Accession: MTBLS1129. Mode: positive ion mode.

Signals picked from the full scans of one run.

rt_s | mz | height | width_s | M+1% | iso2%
121 | 515.761 | 8.6e3 | 2 | 56 | -
121 | 548.734 | 8.0e3 | 2 | - | -
121 | 198.940 | 1.6e4 | 1 | 18 | -
121 | 188.920 | 1.3e4 | 1 | - | -
121 | 318.878 | 1.2e4 | 1 | - | -
121 | 88.021 | 9.8e3 | 1 | - | -
121 | 299.045 | 9.6e3 | 1 | - | -
121 | 77.038 | 8.6e3 | 1 | - | -
121 | 231.907 | 8.4e3 | 12 | - | -
121 | 350.831 | 7.2e3 | 2 | - | -
121 | 100.111 | 6.9e3 | 2 | - | -
121 | 469.198 | 3.9e3 | 1 | - | -
121 | 257.975 | 6.4e3 | 2 | - | -
121 | 505.272 | 5.8e3 | 2 | - | -
121 | 329.164 | 5.3e3 | 2 | - | -
121 | 321.647 | 5.2e3 | 2 | - | -
121 | 218.974 | 4.6e3 | 37 | - | -
121 | 339.067 | 3.1e3 | 70 | - | -
122 | 291.651 | 1.8e4 | 2 | - | -
122 | 445.277 | 1.7e4 | 2 | 18 | -
122 | 544.346 | 1.7e4 | 2 | - | -
122 | 185.163 | 7.8e3 | 2 | - | -
122 | 213.157 | 7.1e3 | 2 | - | -
122 | 566.327 | 6.3e3 | 2 | - | -
122 | 315.677 | 1.2e4 | 2 | 33 | -
122 | 353.194 | 7.8e3 | 3 | 43 | -
122 | 126.990 | 4.7e3 | 41 | - | -
122 | 274.965 | 3.4e3 | 21 | - | -
123 | 246.643 | 1.2e4 | 2 | - | -
123 | 345.212 | 3.9e3 | 3 | - | -
123 | 492.284 | 3.9e3 | 2 | - | -
123 | 187.097 | 8.0e3 | 2 | 29 | -
123 | 244.165 | 4.2e3 | 3 | - | -
123 | 314.686 | 3.1e3 | 3 | 63 | -
123 | 411.195 | 6.3e3 | 2 | 41 | -
123 | 70.012 | 5.2e3 | 168 | - | -
124 | 490.204 | 9.7e3 | 2 | 48 | -
124 | 479.213 | 6.7e3 | 2 | 46 | -
124 | 118.122 | 6.2e3 | 22 | - | -
124 | 501.191 | 4.4e3 | 1 | - | -
124 | 129.978 | 4.1e3 | 32 | - | -
124 | 564.242 | 3.9e3 | 2 | - | -
124 | 301.599 | 3.4e3 | 2 | - | -
124 | 370.210 | 1.0e4 | 2 | 32 | -
124 | 295.127 | 7.8e3 | 2 | - | -
125 | 434.236 | 1.5e4 | 2 | 39 | -
125 | 255.942 | 1.1e4 | 3 | - | -
125 | 290.164 | 6.0e3 | 2 | - | -
125 | 239.966 | 5.2e3 | 16 | - | -
125 | 202.013 | 4.9e3 | 143 | - | -
125 | 453.210 | 4.4e3 | 2 | - | -
125 | 345.114 | 1.1e4 | 2 | 28 | -
125 | 651.275 | 5.9e3 | 2 | 33 | -
125 | 368.188 | 3.5e3 | 2 | - | -
125 | 257.975 | 6.0e3 | 7 | - | -
125 | 486.220 | 5.2e3 | 2 | - | -
125 | 618.349 | 3.2e3 | 2 | - | -
125 | 425.721 | 3.1e3 | 3 | - | -
126 | 425.249 | 1.8e4 | 2 | 22 | -
126 | 422.689 | 1.4e4 | 2 | 44 | -
126 | 440.216 | 1.1e4 | 2 | 46 | -
126 | 414.705 | 4.3e3 | 2 | 53 | -
126 | 497.210 | 4.0e3 | 2 | - | -
126 | 353.151 | 3.5e3 | 1 | 57 | -
126 | 300.688 | 3.5e3 | 2 | - | -
126 | 399.522 | 3.3e3 | 2 | - | -
126 | 598.275 | 1.5e4 | 2 | 61 | -
126 | 554.260 | 1.0e4 | 2 | 61 | -
126 | 510.255 | 9.8e3 | 2 | 49 | -
126 | 282.129 | 7.9e3 | 2 | - | -
126 | 411.834 | 6.8e3 | 2 | 60 | -
126 | 236.073 | 6.6e3 | 4 | - | -
126 | 364.681 | 1.7e4 | 2 | - | -
126 | 521.287 | 1.3e4 | 2 | 52 | -
126 | 360.510 | 6.9e3 | 2 | 62 | -
126 | 365.187 | 5.6e3 | 2 | - | -
126 | 543.265 | 4.0e3 | 2 | - | -
126 | 540.257 | 3.6e3 | 2 | - | -
126 | 383.022 | 3.4e3 | 2 | - | -
126 | 451.242 | 3.1e3 | 2 | - | -
127 | 302.623 | 1.4e4 | 2 | 33 | -
127 | 284.150 | 1.3e4 | 2 | - | -
127 | 495.256 | 1.2e4 | 2 | 23 | -
127 | 566.292 | 1.2e4 | 2 | 29 | -
127 | 220.117 | 1.2e4 | 2 | - | -
127 | 438.235 | 6.7e3 | 2 | - | -
127 | 344.603 | 5.5e3 | 2 | - | -
127 | 354.531 | 5.1e3 | 3 | 61 | -
127 | 181.070 | 3.8e3 | 2 | - | -
127 | 195.121 | 3.6e3 | 2 | - | -
127 | 306.512 | 4.2e3 | 2 | 54 | -
127 | 361.209 | 4.2e3 | 2 | - | -
127 | 273.955 | 9.0e3 | 9 | - | -
127 | 507.713 | 5.6e3 | 2 | - | -
127 | 375.206 | 4.1e3 | 1 | - | -
127 | 375.457 | 3.3e3 | 2 | - | -
127 | 544.765 | 5.3e3 | 2 | 37 | -
127 | 505.424 | 4.7e3 | 3 | - | -
127 | 589.661 | 4.0e3 | 3 | - | -
128 | 367.704 | 5.4e3 | 2 | - | -
